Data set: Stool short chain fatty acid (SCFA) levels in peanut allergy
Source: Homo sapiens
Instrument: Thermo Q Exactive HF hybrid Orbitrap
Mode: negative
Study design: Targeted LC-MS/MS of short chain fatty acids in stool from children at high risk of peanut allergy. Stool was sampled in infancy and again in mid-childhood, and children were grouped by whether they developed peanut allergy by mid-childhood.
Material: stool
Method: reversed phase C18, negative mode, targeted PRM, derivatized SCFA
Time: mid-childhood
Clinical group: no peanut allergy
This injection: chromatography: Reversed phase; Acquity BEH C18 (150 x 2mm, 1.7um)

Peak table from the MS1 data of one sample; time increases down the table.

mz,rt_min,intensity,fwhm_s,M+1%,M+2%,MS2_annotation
209.0698,6.97,7.4e4,4,16,-,
304.9636,6.97,4.4e4,4,-,-,
322.0658,6.97,9.4e5,4,12,-,
306.9615,6.97,3.0e4,4,-,-,
227.0923,6.99,5.3e4,32,-,-,
194.0566,7.01,3.6e4,65,10,-,
406.0508,7.07,2.8e4,16,21,-,
408.0664,7.07,2.8e4,2,21,-,
265.9108,7.08,2.3e4,67,-,-,
319.0799,7.10,3.1e4,3,13,-,
180.0409,7.21,4.0e4,3,9,-,
341.0894,7.21,1.6e5,3,18,-,
310.0684,7.26,3.0e4,3,-,-,
424.0615,7.26,7.4e4,3,15,-,
362.9692,7.31,4.7e4,4,-,-,
267.0759,7.32,2.5e4,3,-,-,
266.0784,7.32,2.0e6,4,12,1,
234.0520,7.32,6.3e5,4,12,-,
380.0715,7.32,5.0e5,4,15,1,
302.0551,7.32,9.8e4,4,12,33,
329.0742,7.32,6.4e4,4,-,-,
210.8837,7.32,5.7e4,27,-,-,
334.0660,7.32,4.8e4,4,14,-,
364.9669,7.32,3.9e4,4,-,-,
306.0499,7.34,2.2e5,3,10,-,
260.0444,7.35,3.5e5,3,11,-,
374.0374,7.35,3.1e4,3,-,-,
296.0210,7.35,2.5e4,3,-,-,
296.1445,7.41,7.5e4,4,17,-,
410.1377,7.41,6.4e4,4,-,-,
272.0350,7.42,2.3e5,3,10,4,
338.0609,7.47,5.9e4,3,15,-,
224.0675,7.47,3.6e4,3,10,-,
210.0517,7.48,3.5e4,3,8,-,
286.0836,7.55,8.4e4,3,15,-,
400.0766,7.55,3.1e4,3,19,-,
197.9627,7.64,1.7e5,62,-,-,
154.9729,7.64,2.3e4,62,-,-,
220.0725,7.66,3.0e4,4,14,-,
220.0726,7.76,7.5e4,4,11,-,
334.0660,7.76,2.3e4,4,-,-,
265.9260,7.80,1.5e5,4,6,14,
301.0356,7.81,3.6e4,3,18,-,
302.1823,7.84,1.2e5,3,13,-,
416.1754,7.84,5.9e4,3,16,-,
252.0990,7.86,3.6e4,3,12,-,
201.1128,7.92,5.6e4,11,-,-,
252.0126,7.96,2.0e5,4,10,-,
220.0726,7.98,4.5e4,3,14,-,
300.0992,8.04,3.5e4,3,-,-,
170.9435,8.05,7.0e4,70,-,-,
228.1254,8.05,5.3e4,2,-,-,
197.0427,8.06,3.5e4,71,-,-,
323.0750,8.07,5.4e4,4,-,-,
333.0350,8.07,4.4e4,3,-,-,
325.9934,8.07,3.4e4,5,-,-,
321.9980,8.07,2.3e5,5,11,73,
332.0269,8.07,6.2e4,4,-,-,
355.1704,8.07,5.4e4,4,32,-,
360.0013,8.07,3.7e4,4,-,-,
334.0253,8.07,2.7e4,4,-,-,
400.0145,8.07,2.3e4,4,-,-,
261.0840,8.08,3.9e6,3,11,33,
370.0298,8.08,1.9e5,3,11,-,
487.1988,8.08,1.5e5,3,25,33,
323.0843,8.08,9.3e4,4,-,-,
327.0327,8.08,7.9e4,4,24,43,
262.0813,8.08,5.0e4,3,-,-,
325.0038,8.08,3.5e4,3,-,-,
225.1069,8.08,8.3e7,4,10,-,
339.1002,8.08,6.1e6,5,13,-,
226.1044,8.08,8.6e5,3,11,5,
288.1031,8.08,7.4e5,4,13,-,
451.2222,8.08,6.4e5,3,21,3,
293.0949,8.08,3.3e5,4,12,-,
438.0174,8.08,2.1e5,4,13,-,
206.9724,8.08,6.6e4,75,-,-,
323.0060,8.08,6.0e4,3,-,-,
343.0431,8.08,6.0e4,4,-,-,
213.1039,8.08,4.9e4,26,-,-,
313.1237,8.08,3.2e4,4,-,-,
395.0201,8.08,2.6e4,3,-,-,
427.9885,8.08,2.6e4,3,-,-,
182.1008,8.08,2.5e4,2,-,-,
402.0123,8.08,2.3e4,3,-,-,
271.1129,8.09,6.5e5,3,12,-,
224.1010,8.09,3.0e5,4,-,-,
315.1392,8.09,7.1e4,3,-,-,
224.2130,8.09,6.5e4,2,-,-,
301.1234,8.09,2.6e4,4,-,-,
332.9222,8.09,2.5e4,9,-,-,
340.0975,8.09,7.3e4,5,-,-,
196.9464,8.09,2.7e4,4,-,-,
296.1444,8.10,1.5e5,3,13,-,
341.1052,8.10,5.3e4,5,-,-,
338.0941,8.10,3.5e4,4,-,-,
222.0884,8.10,1.8e5,3,-,-,
444.1278,8.11,2.5e4,2,-,-,
170.9435,8.12,5.6e4,3,-,-,
232.9144,8.12,3.3e4,3,-,-,
229.1319,8.15,1.6e5,4,-,-,
181.9758,8.16,3.0e4,42,-,-,
343.1255,8.16,2.3e4,3,16,-,
228.1138,8.17,2.5e4,2,-,-,
329.0281,8.18,3.8e4,4,-,-,
334.0253,8.18,2.3e4,4,-,-,
327.0327,8.19,8.2e4,4,-,-,
301.1234,8.19,3.4e4,4,-,-,
224.2129,8.19,3.4e4,4,-,-,
182.1007,8.19,3.1e4,4,-,-,
226.1045,8.19,6.7e5,4,11,6,
370.0298,8.19,1.9e5,4,18,-,
340.0975,8.19,6.7e4,4,-,-,
355.1705,8.19,6.0e4,4,-,-,
262.0812,8.19,3.4e4,4,-,-,
313.1236,8.19,2.5e4,4,-,-,
357.1863,8.19,2.3e4,3,-,-,
225.1069,8.20,6.7e7,4,10,1,
261.0840,8.20,3.2e6,4,11,32,
271.1129,8.20,7.6e5,4,14,-,
288.1031,8.20,6.7e5,4,11,-,
451.2222,8.20,5.9e5,3,23,2,
487.1988,8.20,1.3e5,3,22,38,
315.1393,8.20,7.3e4,4,-,-,
343.0431,8.20,7.2e4,4,-,-,
323.0750,8.20,5.1e4,4,-,-,
325.0038,8.20,5.0e4,4,-,-,
360.0013,8.20,2.9e4,5,-,-,
338.0942,8.20,2.4e4,4,-,-,
339.1002,8.20,5.3e6,5,13,-,
293.0949,8.20,2.7e5,5,13,-,
224.1010,8.20,2.0e5,4,-,-,
323.0059,8.20,8.1e4,4,-,-,
332.0269,8.20,5.7e4,5,-,-,
215.0095,8.20,3.6e4,3,-,-,
240.9287,8.20,2.9e4,66,-,-,
438.0174,8.21,2.3e5,4,15,-,
323.0843,8.21,8.4e4,4,-,-,
448.2034,8.21,8.2e4,2,27,-,
210.8838,8.21,5.7e4,17,-,-,
333.0349,8.21,3.7e4,4,-,-,
152.0456,8.21,3.3e4,4,-,-,
290.0761,8.21,2.7e4,4,-,-,
323.0012,8.21,2.3e4,5,-,-,
258.0652,8.21,2.2e5,4,-,-,
222.0885,8.22,5.4e6,4,11,1,C10H12N3O3-
403.1011,8.22,1.4e5,3,17,-,
336.0817,8.23,6.0e5,4,12,-,C12H13F3N3O5-
268.0941,8.23,5.4e4,4,-,-,
260.0622,8.23,7.5e4,4,-,-,
285.0842,8.23,6.3e4,4,-,-,
223.0856,8.23,5.2e4,4,-,-,
318.9792,8.24,3.3e4,4,-,-,
170.9435,8.25,5.9e4,82,-,-,
330.1099,8.25,2.5e4,3,-,-,
194.9238,8.27,5.7e4,71,-,-,
322.1602,8.29,2.7e4,4,20,-,
255.0697,8.32,5.4e4,10,-,-,
325.0945,8.32,8.5e4,3,18,-,
463.1226,8.36,5.7e5,3,18,3,
316.1979,8.41,4.8e4,3,15,-,
430.1909,8.41,2.8e4,3,20,-,
343.1587,8.46,3.9e4,5,19,8,
300.0992,8.50,5.4e4,3,18,-,
414.0923,8.50,9.6e4,3,16,-,
346.1047,8.50,4.2e4,3,-,-,
349.9377,8.52,2.6e4,64,-,-,
252.1151,8.56,2.4e4,3,13,-,
366.1082,8.56,2.6e4,3,-,-,
463.1225,8.62,8.2e4,4,19,-,
445.1118,8.65,1.1e5,6,20,-,
222.0518,8.65,2.6e4,3,-,-,
450.1020,8.67,7.9e4,4,-,-,
485.0051,8.67,4.7e4,3,17,61,
388.1036,8.67,3.9e4,3,-,-,
387.1063,8.68,2.7e6,3,17,2,
455.0938,8.68,1.6e5,3,18,3,
423.0831,8.68,1.4e5,3,19,32,
379.2342,8.68,3.0e4,14,-,-,
424.1535,8.68,2.3e4,2,14,-,
310.1604,8.68,4.5e4,3,16,-,
483.9970,8.69,3.3e4,4,-,-,
485.9946,8.69,2.4e4,5,-,-,
211.0973,8.70,5.5e4,15,14,-,
471.2426,8.79,2.6e4,2,25,-,
263.8778,8.84,1.2e5,4,10,74,
165.9783,8.84,9.4e4,3,-,-,
215.1286,8.99,9.7e4,4,12,-,
266.1148,9.00,5.0e4,3,12,-,
341.1430,9.01,3.0e4,5,-,-,
197.9627,9.06,1.6e5,31,-,-,
298.1565,9.06,1.1e5,19,-,-,
367.1587,9.07,6.7e4,3,21,5,
183.0041,9.13,6.1e4,3,8,-,
359.1538,9.13,1.0e5,3,17,-,
245.1605,9.14,4.4e5,3,12,-,
244.1543,9.14,5.5e4,3,-,-,
215.0095,9.14,3.0e4,1,-,-,
171.9800,9.15,8.5e4,3,7,33,
453.2863,9.17,2.2e5,3,28,4,
407.2807,9.17,8.0e4,3,25,-,
475.2681,9.17,4.0e4,3,29,-,
183.0041,9.20,1.2e5,3,7,-,
236.1040,9.20,7.6e4,3,12,-,
313.1658,9.23,2.6e4,4,-,-,
245.0944,9.24,9.3e4,2,-,-,
307.0509,9.25,3.8e4,3,-,-,
246.2339,9.25,2.6e4,4,-,-,
359.1537,9.27,5.3e6,5,15,1,
291.1663,9.27,1.3e6,4,13,-,
491.3288,9.27,1.0e6,3,21,-,
308.1564,9.27,9.4e5,4,12,-,
490.3225,9.27,2.2e5,3,-,-,
342.0514,9.27,2.2e5,6,8,80,
363.0967,9.27,1.0e5,4,-,-,
335.1925,9.27,7.7e4,4,-,-,
343.1282,9.27,6.9e4,4,-,-,
346.0466,9.27,4.3e4,4,-,-,
415.0736,9.27,3.3e4,3,-,-,
377.2394,9.27,2.9e4,4,-,-,
254.9170,9.27,2.4e4,5,-,-,
309.1536,9.27,2.4e4,5,-,-,
354.0787,9.27,2.3e4,4,-,-,
245.1603,9.28,7.3e7,4,11,1,
244.1545,9.28,9.8e6,4,-,-,
281.1374,9.28,3.7e6,4,12,32,
246.1580,9.28,6.8e5,4,10,10,
313.1483,9.28,4.2e5,4,15,-,
390.0834,9.28,2.0e5,4,10,-,
458.0709,9.28,1.9e5,4,16,-,
290.1600,9.28,1.5e5,4,-,-,
343.1376,9.28,8.3e4,4,-,-,
347.0859,9.28,8.0e4,5,26,57,
360.1511,9.28,6.1e4,5,-,-,
279.1247,9.28,5.5e4,4,-,-,
352.0804,9.28,5.3e4,4,-,-,
312.1419,9.28,5.2e4,4,-,-,
375.2239,9.28,4.7e4,4,-,-,
282.1346,9.28,4.6e4,4,-,-,
353.0882,9.28,3.7e4,4,-,-,
457.0646,9.28,3.7e4,4,-,-,
420.0679,9.28,2.4e4,4,-,-,
243.1483,9.29,1.2e6,4,-,-,
280.1311,9.29,5.2e5,3,-,-,
282.1282,9.29,1.6e5,4,-,-,
242.1767,9.29,7.1e4,4,-,-,
343.0595,9.29,6.0e4,5,-,-,
345.0571,9.29,5.6e4,4,-,-,
341.0450,9.29,4.0e4,5,-,-,
380.0545,9.29,3.6e4,5,-,-,
389.0773,9.29,2.3e4,5,-,-,
307.1501,9.29,1.2e5,5,-,-,
489.3163,9.29,3.5e4,3,-,-,
343.0428,9.30,2.4e4,4,-,-,
358.1475,9.30,6.8e5,5,-,-,
241.1357,9.30,2.6e4,3,-,-,
242.1421,9.31,1.8e5,4,-,-,
298.1564,9.31,1.3e5,13,-,-,
357.1414,9.31,1.1e5,4,-,-,
184.9154,9.31,9.5e4,122,-,-,
264.9346,9.31,3.7e4,11,-,-,
385.0906,9.31,3.7e4,2,-,-,
205.9354,9.31,3.5e4,6,-,-,
244.2238,9.31,2.7e4,5,-,-,
424.1154,9.32,5.3e4,3,-,-,
194.9237,9.32,4.5e4,1,-,-,
190.9279,9.33,7.0e4,11,-,-,
236.1040,9.35,1.2e5,4,14,-,
198.9359,9.36,6.4e4,9,-,-,
225.1495,9.37,2.7e4,7,17,-,
409.0906,9.38,3.8e4,3,26,-,
298.1565,9.40,1.5e5,9,-,-,
459.1276,9.41,2.5e4,5,24,-,
342.2135,9.41,2.3e4,6,18,-,
331.0799,9.42,4.2e5,3,15,-,
445.0729,9.42,2.3e5,3,17,2,
394.0755,9.42,4.9e4,3,13,-,
377.0854,9.42,4.6e4,3,13,-,
367.0565,9.42,4.6e4,3,15,33,
399.0673,9.43,3.1e4,2,16,-,
371.1536,9.45,2.4e4,11,24,-,
152.9245,9.45,2.3e4,13,-,-,
197.9627,9.46,1.1e5,11,-,-,
427.1010,9.47,1.1e5,3,22,-,
269.0856,9.49,9.5e4,5,17,-,
239.0566,9.49,7.1e4,1,-,-,
198.9359,9.50,5.9e4,6,-,-,
357.1744,9.50,5.6e4,4,18,-,
297.1285,9.52,8.7e4,3,-,-,
331.0196,9.52,2.3e4,5,-,-,
329.1549,9.53,7.2e4,4,-,-,
346.0425,9.53,6.1e4,4,-,-,
339.0195,9.53,5.0e4,4,-,-,
369.1861,9.53,4.8e4,4,-,-,
215.0096,9.53,3.3e4,4,-,-,
239.1227,9.54,8.0e7,4,11,-,
353.1160,9.54,5.8e6,5,14,1,
275.0999,9.54,4.0e6,4,12,31,
479.2534,9.54,1.4e6,3,22,3,
285.1285,9.54,1.3e6,4,17,-,
302.1187,9.54,9.7e5,4,13,-,
307.1105,9.54,4.1e5,4,14,-,
336.0138,9.54,2.5e5,5,9,66,
357.0590,9.54,1.2e5,4,-,-,
341.0482,9.54,1.0e5,4,21,43,
337.1001,9.54,9.1e4,4,-,-,
337.0218,9.54,8.3e4,4,-,-,
354.1133,9.54,6.8e4,5,-,-,
337.0906,9.54,5.9e4,3,-,-,
276.0968,9.54,4.6e4,3,-,-,
352.1096,9.54,3.4e4,5,-,-,
327.1393,9.54,2.5e4,4,-,-,
349.0487,9.54,2.3e4,4,-,-,
240.1202,9.54,6.8e5,4,10,9,
384.0457,9.54,2.3e5,4,10,-,
452.0332,9.54,2.0e5,4,13,-,
374.0168,9.54,4.4e4,4,-,-,
311.1325,9.54,3.8e4,6,-,-,
371.2018,9.54,3.0e4,3,-,-,
348.0409,9.54,2.5e4,4,-,-,
238.1445,9.55,5.0e4,3,-,-,
347.0504,9.55,3.5e4,5,-,-,
340.0089,9.56,3.8e4,5,-,-,
236.1043,9.56,5.9e5,3,14,-,
238.1169,9.56,3.5e5,4,-,-,
272.0808,9.58,2.3e4,3,-,-,
350.0972,9.58,5.0e4,3,-,-,
170.9435,9.59,5.3e4,4,-,-,
256.0728,9.59,5.1e4,3,17,-,
265.1481,9.61,9.1e4,24,-,-,
250.9268,9.62,5.9e4,4,8,62,
298.1564,9.66,1.6e5,12,-,-,
170.9435,9.68,4.9e4,10,-,-,
437.2760,9.70,2.4e4,11,25,-,
498.2901,9.74,5.8e4,3,26,-,
297.1531,9.79,1.2e6,36,17,1,C16H25O3S-
365.1406,9.79,1.1e5,51,20,6,
433.1282,9.79,2.3e4,31,-,-,
471.2425,9.80,4.0e4,3,30,-,
222.0518,9.81,3.9e4,3,10,-,
298.1564,9.82,2.0e5,3,-,-,
170.9435,9.82,5.0e4,4,-,-,
453.2863,9.83,4.5e4,3,28,-,
355.1952,9.83,3.2e4,17,27,-,
299.1489,9.84,6.0e4,32,-,-,
348.0451,9.84,2.8e5,3,14,-,
171.9800,9.84,2.2e5,3,8,35,
234.0520,9.84,1.0e5,3,12,-,
285.9738,9.84,8.5e4,3,10,37,
270.0290,9.84,3.8e4,3,12,33,
280.0577,9.84,3.4e4,3,13,-,
190.0616,9.85,5.3e4,3,9,-,
297.0479,9.85,4.6e4,3,-,-,
170.9435,9.87,4.7e4,4,-,-,
298.1564,9.89,1.9e5,1,-,-,
327.1637,9.89,6.0e4,14,-,-,
270.0887,9.90,8.5e4,3,17,-,
298.1564,9.92,1.8e5,4,-,-,
170.9435,9.93,4.8e4,5,-,-,
298.1565,9.99,1.5e5,9,-,-,
229.1444,10.00,8.1e4,3,14,-,
188.9510,10.01,2.9e4,3,-,-,
170.9435,10.03,4.7e4,7,-,-,
188.9510,10.03,3.0e4,9,-,-,
340.8239,10.08,2.5e4,6,-,-,
355.1588,10.10,4.1e4,4,22,-,
210.0960,10.10,2.5e4,5,-,-,
443.0961,10.10,4.3e4,3,-,-,
305.1186,10.12,5.8e4,3,25,-,
351.1241,10.12,4.5e4,3,23,-,
419.1117,10.12,2.6e4,3,27,-,
210.0517,10.12,6.1e4,4,11,-,
164.0457,10.13,5.9e5,4,8,-,
278.0396,10.13,8.9e4,4,11,-,
200.0228,10.13,3.2e4,3,-,-,
170.9435,10.14,4.3e4,2,-,-,
264.0563,10.14,3.6e4,3,11,-,
379.0800,10.16,5.3e4,3,18,-,
451.2706,10.17,3.4e4,3,38,-,
325.1665,10.19,4.0e4,3,19,-,
170.9435,10.20,4.4e4,2,-,-,
170.9435,10.22,4.2e4,1,-,-,
206.0567,10.24,2.8e4,3,10,-,
313.1482,10.24,7.7e4,4,17,-,
170.9435,10.24,4.3e4,1,-,-,
451.2706,10.24,3.2e4,2,27,-,
170.9435,10.27,4.5e4,2,-,-,
216.9655,10.29,1.5e6,3,7,33,
170.9435,10.32,4.4e4,3,-,-,
305.0822,10.32,4.1e4,3,19,-,
329.1760,10.36,1.7e5,3,22,-,
375.1816,10.36,7.1e4,3,25,-,
397.1635,10.36,6.7e4,3,20,-,
298.1565,10.38,7.3e4,2,-,-,
262.9131,10.38,6.6e4,3,-,-,
170.9435,10.38,4.8e4,4,-,-,
170.9435,10.40,4.7e4,2,-,-,
422.0999,10.42,5.1e4,3,22,-,
243.1601,10.47,2.5e4,3,13,-,
170.9435,10.49,4.5e4,2,-,-,
